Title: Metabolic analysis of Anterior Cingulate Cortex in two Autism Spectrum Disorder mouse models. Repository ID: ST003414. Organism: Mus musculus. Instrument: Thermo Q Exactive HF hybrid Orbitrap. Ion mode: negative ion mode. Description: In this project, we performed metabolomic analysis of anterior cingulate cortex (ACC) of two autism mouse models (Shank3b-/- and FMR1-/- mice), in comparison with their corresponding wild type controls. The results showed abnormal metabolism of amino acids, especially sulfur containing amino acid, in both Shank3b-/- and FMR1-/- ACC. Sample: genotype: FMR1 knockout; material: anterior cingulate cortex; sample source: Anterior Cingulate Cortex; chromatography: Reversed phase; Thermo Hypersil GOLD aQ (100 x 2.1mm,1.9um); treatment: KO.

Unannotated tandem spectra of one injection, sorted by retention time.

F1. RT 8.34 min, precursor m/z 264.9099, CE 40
1. mz 264.911 intens 898
2. mz 223.207 intens 210
3. mz 220.905 intens 291
4. mz 142.925 intens 999
5. mz 133.010 intens 512

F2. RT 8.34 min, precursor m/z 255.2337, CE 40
1. mz 255.313 intens 11
2. mz 255.234 intens 999
3. mz 255.171 intens 12

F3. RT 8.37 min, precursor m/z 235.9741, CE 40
1. mz 235.974 intens 51
2. mz 208.951 intens 28
3. mz 191.984 intens 77
4. mz 59.014 intens 999

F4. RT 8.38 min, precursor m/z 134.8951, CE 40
1. mz 134.895 intens 999
2. mz 99.926 intens 65

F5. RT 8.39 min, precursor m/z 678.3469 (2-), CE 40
1. mz 1325.157 intens 397
2. mz 757.839 intens 410
3. mz 678.345 intens 999
4. mz 325.622 intens 395
5. mz 302.314 intens 660
6. mz 302.274 intens 912
7. mz 112.747 intens 354

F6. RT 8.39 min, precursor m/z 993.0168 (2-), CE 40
1. mz 993.012 intens 999
2. mz 971.500 intens 758
3. mz 970.995 intens 706
4. mz 948.981 intens 178
5. mz 580.821 intens 153
6. mz 465.284 intens 156
7. mz 426.641 intens 202
8. mz 394.588 intens 160
9. mz 358.440 intens 150
10. mz 225.020 intens 131
11. mz 197.899 intens 158
12. mz 158.489 intens 142
13. mz 155.714 intens 144

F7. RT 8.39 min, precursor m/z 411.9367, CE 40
1. mz 361.321 intens 349
2. mz 302.290 intens 413
3. mz 296.880 intens 351
4. mz 235.974 intens 533
5. mz 233.862 intens 349
6. mz 202.978 intens 390
7. mz 127.940 intens 312
8. mz 59.014 intens 999

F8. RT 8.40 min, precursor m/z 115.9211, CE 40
1. mz 115.921 intens 999
2. mz 100.926 intens 12
3. mz 99.926 intens 417

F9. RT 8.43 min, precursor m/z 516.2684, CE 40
1. mz 516.270 intens 482
2. mz 457.414 intens 417
3. mz 437.203 intens 897
4. mz 389.693 intens 522
5. mz 231.127 intens 462
6. mz 174.083 intens 426
7. mz 130.088 intens 999

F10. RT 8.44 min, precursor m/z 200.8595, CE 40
1. mz 200.860 intens 713
2. mz 100.926 intens 41
3. mz 99.926 intens 999
4. mz 59.014 intens 144

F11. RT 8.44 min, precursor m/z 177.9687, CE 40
1. mz 151.953 intens 22
2. mz 91.932 intens 28
3. mz 90.924 intens 36
4. mz 59.014 intens 999

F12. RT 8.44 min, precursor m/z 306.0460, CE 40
1. mz 159.084 intens 999
2. mz 89.098 intens 785
3. mz 88.306 intens 875
4. mz 70.624 intens 852
5. mz 64.391 intens 933
